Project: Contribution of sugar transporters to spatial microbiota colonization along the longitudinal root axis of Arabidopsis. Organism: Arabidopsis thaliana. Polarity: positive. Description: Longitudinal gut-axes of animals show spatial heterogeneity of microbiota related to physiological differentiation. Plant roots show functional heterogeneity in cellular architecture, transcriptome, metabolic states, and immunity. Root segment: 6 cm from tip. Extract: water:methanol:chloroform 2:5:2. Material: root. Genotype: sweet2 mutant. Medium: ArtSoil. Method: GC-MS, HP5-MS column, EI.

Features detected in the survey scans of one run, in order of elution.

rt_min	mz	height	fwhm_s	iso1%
20.10	83.1	5.4e3	2	-
20.10	71.1	5.0e3	3	-
20.10	97.0	4.7e3	2	-
20.10	145.1	4.2e3	2	-
20.10	143.0	4.1e3	2	-
20.10	247.1	3.4e3	2	23
20.10	113.0	3.0e3	3	-
20.10	70.1	3.0e3	2	-
20.10	172.0	2.7e3	2	-
20.10	91.0	2.6e3	3	-
20.10	246.1	2.5e3	2	-
20.10	297.2	2.4e3	2	26
20.10	171.0	2.3e3	2	-
20.10	215.1	2.2e3	2	-
20.10	84.0	2.2e3	2	-
20.10	72.1	1.7e3	4	-
20.10	117.0	8.3e3	3	-
20.10	111.1	6.3e3	2	-
20.10	169.1	4.9e3	2	-
20.10	132.0	4.4e3	2	-
20.10	95.1	3.3e3	2	-
20.10	229.1	3.1e3	2	-
20.10	156.0	3.0e3	2	-
20.10	99.0	2.5e3	3	-
20.10	469.3	2.0e3	2	-
20.10	257.1	1.9e3	2	-
20.10	190.0	1.6e3	2	-
20.10	285.0	1.3e3	2	-
20.11	157.0	3.4e3	2	-
20.11	112.1	3.2e3	2	-
20.11	319.1	2.5e3	2	31
20.11	109.1	2.5e3	2	-
20.11	173.0	2.4e3	2	-
20.11	170.0	2.0e3	2	-
20.11	367.3	2.0e3	2	24
20.11	116.0	2.0e3	3	-
20.11	245.1	1.7e3	2	-
20.11	328.1	1.4e3	2	-
20.11	125.0	1.4e3	3	-
20.11	259.0	1.3e3	2	-
20.11	361.2	1.1e4	2	30
20.11	129.0	1.1e4	2	-
20.11	218.1	7.0e3	2	-
20.11	421.1	5.6e3	2	29
20.11	185.1	4.9e3	2	22
20.11	219.0	3.5e3	2	-
20.11	189.0	3.5e3	2	-
20.11	243.1	3.4e3	2	26
20.11	203.0	2.6e3	2	-
20.11	271.1	2.3e3	2	-
20.11	305.1	2.0e3	2	-
20.11	296.1	1.8e3	1	-
20.11	230.1	1.4e3	2	-
20.11	238.1	1.4e3	2	-
20.11	303.0	1.4e3	2	-
20.11	291.1	1.3e3	2	-
20.11	332.0	2.0e3	3	-
20.11	386.3	1.9e3	2	40
20.11	155.0	1.5e3	3	-
20.15	197.0	1.5e3	2	-
20.28	97.0	1.6e3	1	-
20.31	119.0	2.0e3	19	-
20.33	221.0	2.5e3	3	-
20.44	357.1	1.3e3	2	-
20.44	356.1	2.8e3	2	-
20.44	361.1	2.4e3	2	37
20.46	399.3	2.0e3	2	36
20.51	242.1	3.7e3	2	-
20.52	314.1	2.5e3	1	-
20.52	243.0	1.8e3	2	29
20.52	361.1	3.3e3	2	33
20.53	178.9	2.0e3	3	-
20.53	156.0	1.9e3	2	-
20.53	389.0	1.6e3	2	-
20.53	451.1	3.0e3	2	43
20.54	218.1	3.4e3	3	-
20.54	259.0	1.8e3	2	-
20.54	348.1	2.7e3	1	-
20.54	355.0	2.7e3	3	35
20.56	202.0	1.5e3	5	-
20.57	297.2	2.7e3	2	24
20.57	82.0	1.4e3	3	-
20.57	112.1	1.0e4	2	-
20.57	71.1	8.7e3	2	-
20.57	70.1	8.7e3	2	-
20.57	84.0	3.5e3	2	-
20.57	97.0	3.3e3	3	-
20.57	166.0	2.3e3	2	-
20.57	125.0	2.3e3	2	-
20.57	111.0	2.0e3	2	-
20.57	268.0	1.6e3	2	-
20.58	113.1	5.7e3	2	14
20.58	83.0	4.9e3	2	-
20.58	98.0	4.1e3	2	-
20.58	143.1	4.0e3	2	-
20.58	203.0	2.9e3	2	-
20.58	139.1	2.7e3	2	-
20.58	158.0	1.9e3	2	-
20.58	157.0	1.8e3	5	-
20.58	184.1	1.7e3	2	-
20.58	121.0	1.4e3	3	-
20.58	315.1	2.0e3	2	-
20.58	169.0	1.9e3	2	-
20.58	95.0	1.3e3	2	-
20.58	361.2	7.4e3	2	37
20.58	116.0	2.1e3	2	-
20.58	161.0	1.5e3	2	-
20.58	271.0	1.3e3	2	-
20.65	96.9	2.1e3	6	-
20.66	219.0	1.8e3	3	-
20.67	217.1	9.9e3	3	-
20.67	361.2	9.8e3	2	33
20.67	169.0	2.0e3	2	-
20.67	271.0	1.9e3	2	-
20.67	243.0	1.8e3	2	-
20.67	494.2	1.4e3	1	32
20.67	319.1	1.3e3	3	-
20.71	117.0	6.6e3	2	-
20.71	361.1	4.1e3	2	-
20.71	132.0	3.6e3	2	-
20.71	145.0	2.7e3	3	-
20.72	425.3	3.4e3	1	38
20.72	129.0	3.6e3	2	-
20.74	341.0	7.8e3	2	36
20.74	267.0	5.7e3	2	29
20.74	265.0	3.3e3	2	-
20.74	279.0	1.6e3	2	-
20.74	339.0	1.5e3	2	-
20.74	265.9	1.3e3	2	-
20.74	295.1	8.8e3	2	-
20.74	503.1	6.7e3	2	-
20.74	369.1	4.3e3	2	34
20.74	504.1	3.9e3	2	-
20.74	415.0	3.4e3	2	42
20.74	296.0	3.0e3	2	-
20.74	400.9	2.6e3	2	-
20.74	324.9	2.1e3	2	34
20.74	297.0	1.9e3	2	-
20.74	398.9	1.3e3	2	-
20.74	505.1	3.3e3	2	30
20.75	343.0	2.2e3	3	-
20.86	361.1	2.9e3	3	36
20.93	169.0	3.2e3	2	-
20.93	196.0	2.8e3	2	-
20.93	271.1	2.5e3	2	28
20.94	361.2	9.6e3	2	32
20.94	243.1	2.3e3	2	27
20.98	451.1	2.4e3	1	49
21.00	271.0	1.4e3	2	-
21.00	361.1	4.4e3	2	-
21.00	312.0	2.1e3	2	-
21.00	362.1	1.8e3	2	-
21.00	169.0	1.7e3	2	-
21.04	204.1	9.2e3	2	-
21.04	206.0	1.4e3	4	-
21.04	197.0	2.1e3	2	23
21.11	97.0	5.4e3	2	-
21.11	95.1	3.8e3	2	-
21.11	139.1	3.2e3	1	-
21.11	91.0	3.0e3	3	-
21.11	112.0	2.7e3	2	-
21.11	82.0	2.2e3	2	-
21.11	123.0	2.1e3	2	-
21.11	185.1	1.8e3	2	-
21.11	154.1	1.6e3	2	-
21.11	266.1	1.6e3	2	-
21.11	173.0	1.6e3	2	-
21.11	228.1	1.4e3	2	-
21.11	288.1	1.4e3	2	30
21.11	231.1	1.3e3	2	-
21.12	201.1	1.0e4	2	20
21.12	341.2	7.2e3	2	-
21.12	129.1	6.2e3	2	-
21.12	117.0	5.9e3	2	-
21.12	111.1	5.3e3	2	-
21.12	247.1	5.2e3	2	22
21.12	71.1	5.0e3	2	-
21.12	83.1	4.9e3	2	-
21.12	213.1	4.9e3	2	23
21.12	145.1	4.7e3	2	-
21.12	98.0	3.8e3	2	-
21.12	159.0	3.6e3	2	-
21.12	81.0	3.2e3	2	-
21.12	143.0	3.0e3	2	-
21.12	70.1	3.0e3	2	-
21.12	113.1	2.5e3	2	-
21.12	84.0	2.2e3	2	-
21.12	325.1	2.1e3	2	-
21.12	215.1	2.0e3	2	-
21.12	170.0	1.7e3	2	-
21.12	125.1	1.7e3	2	-
21.12	137.0	1.6e3	1	-
21.12	128.0	1.5e3	2	-
21.12	231.0	1.4e3	2	-
21.12	110.0	1.4e3	2	-
21.12	171.0	1.4e3	2	-
21.12	357.3	5.3e3	1	29
21.12	132.0	3.4e3	2	-
21.12	109.0	2.8e3	2	-
21.12	172.0	2.4e3	1	-
21.12	246.1	2.3e3	2	-
21.12	157.0	2.1e3	2	-
21.12	99.1	2.1e3	2	-
21.12	229.1	2.0e3	2	-
21.12	497.4	1.7e3	2	35
21.19	214.0	1.7e3	2	-
21.19	117.0	7.6e3	4	-
21.19	83.1	6.7e3	3	-
21.19	85.1	5.7e3	3	-
21.19	145.0	5.5e3	2	-
21.19	70.1	4.1e3	2	-
21.19	84.1	3.6e3	3	-
21.19	143.0	3.6e3	3	-
21.19	229.1	3.6e3	2	-
21.19	246.1	3.5e3	2	-
21.19	139.1	3.3e3	3	-
21.19	170.1	2.3e3	2	-
21.19	130.0	2.1e3	4	-
21.19	154.0	1.9e3	3	-
21.19	68.0	1.4e3	3	-
21.19	201.1	1.2e4	3	18
21.19	111.1	8.2e3	3	-
21.19	357.3	7.9e3	3	28
21.19	129.1	7.7e3	3	-
21.19	71.1	6.9e3	3	-
21.19	97.1	6.9e3	3	-
21.19	213.1	6.4e3	2	-
21.19	247.1	5.6e3	3	25
21.19	98.1	5.3e3	3	-
21.19	112.1	4.3e3	3	-
21.19	231.1	4.1e3	2	-
21.19	113.0	4.1e3	3	-
21.19	169.1	3.6e3	2	-
21.19	173.1	3.4e3	3	-
21.19	172.0	3.3e3	2	-
21.19	228.1	3.2e3	2	-
21.19	109.1	3.1e3	3	-
21.19	157.0	3.1e3	3	-
21.19	171.1	2.4e3	3	-
21.19	215.1	2.4e3	2	-
21.19	125.0	2.0e3	3	-
21.19	138.1	1.9e3	2	-
21.19	230.1	1.6e3	3	-
21.19	141.1	1.4e3	4	-
21.19	118.0	1.4e3	3	-
21.19	128.0	1.4e3	4	-
21.19	257.0	1.3e3	2	-
21.20	341.2	1.1e4	3	31
21.20	159.0	5.5e3	2	16
21.20	95.1	4.4e3	3	-
21.20	266.2	2.8e3	2	-
21.20	123.1	2.7e3	3	-
21.20	67.0	2.7e3	4	-
21.20	497.4	2.6e3	3	39
21.20	137.0	1.9e3	3	-
21.20	116.0	1.8e3	4	-
21.20	156.0	3.9e3	3	-
21.20	72.0	1.7e3	5	-
21.20	151.0	1.4e3	5	-
21.20	132.0	4.7e3	3	-
21.20	82.0	3.3e3	3	-
21.21	99.1	3.0e3	3	-
21.21	356.2	1.8e3	4	-
21.21	315.0	1.6e3	3	-
21.21	110.0	1.4e3	3	-
21.21	185.1	6.9e3	2	18
21.21	81.0	3.3e3	3	-
21.21	324.2	3.1e3	2	-
21.21	325.2	2.6e3	3	-
21.21	299.0	1.5e3	3	-
21.21	168.1	1.3e3	3	-
21.22	414.3	2.1e3	2	-
21.22	395.3	2.0e3	3	31
21.33	332.1	2.2e3	2	-
21.33	361.1	1.8e3	6	-
21.34	297.0	1.3e3	1	-
21.39	206.1	2.0e3	1	-
21.40	239.1	7.1e3	2	15
21.40	205.1	3.7e3	2	-
21.40	137.0	1.8e3	2	-
21.40	233.0	1.5e3	2	-
21.40	231.0	1.3e3	2	-
21.40	179.0	2.9e3	2	-
21.41	319.1	1.5e3	2	33
21.46	223.0	3.3e3	2	-
21.46	145.0	1.6e3	3	-
21.46	222.0	6.1e3	2	-
21.46	324.9	2.0e3	2	36
21.46	268.0	2.0e3	3	-
21.46	338.9	1.4e3	2	-
21.47	341.0	7.4e3	3	38
21.47	369.1	3.7e3	2	33
21.47	296.0	2.6e3	2	-
21.47	279.0	1.3e3	2	-
21.47	295.1	7.1e3	2	-
21.47	503.1	6.2e3	2	48
21.47	415.0	2.8e3	2	-
21.47	401.0	2.7e3	2	39
21.47	505.1	2.3e3	2	47
21.47	297.0	1.7e3	2	33
21.47	416.0	1.4e3	2	-
21.47	265.9	1.3e3	4	-
21.55	206.0	1.3e3	2	-
21.61	239.0	3.2e3	2	23
21.61	137.0	2.8e3	2	-
21.61	357.1	2.7e3	2	-
21.61	297.0	2.1e3	2	27
21.61	189.0	2.6e3	3	-
21.61	169.0	2.0e3	3	-
21.61	361.1	2.0e3	3	-
21.61	203.0	2.0e3	2	-
21.61	257.0	1.5e3	2	25
21.61	159.0	1.4e3	3	-
21.61	271.0	1.6e3	4	-
21.62	231.0	1.7e3	3	-
21.62	259.0	1.5e3	2	-
21.62	218.1	5.7e3	3	-
21.62	197.0	3.5e3	2	23
21.62	319.1	2.8e3	2	-
21.62	219.1	2.6e3	3	-
21.62	233.0	2.1e3	2	27
21.62	143.0	1.8e3	3	-
21.62	293.0	1.6e3	2	33
21.63	129.0	6.9e3	2	-
21.63	305.1	3.5e3	2	-
21.63	289.1	3.5e3	2	25
21.63	433.2	3.1e3	2	-
21.63	230.1	2.6e3	2	-
21.63	157.0	1.7e3	4	-
21.63	243.0	1.6e3	3	-
21.63	434.2	1.6e3	1	-
21.63	318.1	3.9e3	2	-
21.77	206.0	1.3e3	2	-
21.79	204.1	5.5e3	2	-
21.84	295.0	1.3e3	2	29
21.86	163.0	1.8e3	2	-
21.94	129.0	1.1e4	2	-
21.94	117.0	4.8e3	5	-
21.94	219.1	4.2e3	2	26
21.94	229.0	2.8e3	2	-
21.94	155.0	2.1e3	2	-
21.94	130.0	2.1e3	2	-
21.94	104.0	1.7e3	3	-
21.94	257.0	1.5e3	3	-
21.94	320.1	1.4e3	2	-
21.95	169.0	1.0e4	2	16
21.95	103.0	9.5e3	2	-
21.95	271.1	8.8e3	2	27
21.95	243.1	8.7e3	2	27
21.95	218.1	7.5e3	2	-
21.95	450.2	6.8e3	2	-
21.95	309.1	4.3e3	2	23
21.95	319.1	3.3e3	2	-
21.95	189.0	3.3e3	2	-
21.95	232.0	3.1e3	2	-
21.95	203.0	2.6e3	2	-
21.95	231.0	2.6e3	2	-
21.95	294.0	2.2e3	2	-
21.95	293.1	2.2e3	2	-
21.95	235.0	2.2e3	2	-
21.95	332.0	2.1e3	2	-
21.95	143.0	2.0e3	2	-
21.95	134.0	1.9e3	49	-
21.95	100.9	1.9e3	5	-
21.95	236.0	1.5e3	2	-
21.95	252.0	1.4e3	2	-
21.95	158.9	1.4e3	4	-
21.95	141.0	1.3e3	3	-
21.95	241.0	1.3e3	2	-
21.95	451.2	3.4e3	1	41
21.95	157.0	2.7e3	2	-
21.95	250.9	1.8e3	9	-
21.95	333.1	1.7e3	2	24
21.97	116.0	1.9e3	4	-
21.99	230.1	4.7e3	2	-
21.99	305.1	3.9e3	2	-
21.99	433.2	3.8e3	2	44
21.99	266.0	1.6e3	3	-
21.99	318.1	4.0e3	2	-
21.99	293.1	2.6e3	2	-
21.99	306.1	1.4e3	2	-
22.00	319.1	3.1e3	2	-
22.00	291.0	1.6e3	2	-
22.00	320.1	1.4e3	2	-
22.01	344.0	1.3e3	6	-
22.04	156.0	2.0e3	49	-
22.06	66.9	2.1e3	49	-
22.12	125.0	1.6e3	40	-
22.14	243.0	1.3e3	2	-
22.15	339.0	1.6e3	2	31
22.15	431.1	4.9e3	2	35
22.15	401.0	2.4e3	2	42
22.15	354.1	2.2e3	2	-
22.15	403.0	1.9e3	17	-
22.15	505.1	1.8e3	2	-
22.15	279.0	1.6e3	2	-
22.15	370.1	1.5e3	2	-
22.15	235.0	1.3e3	3	-
22.15	295.1	6.7e3	2	31
22.15	503.1	4.6e3	2	49
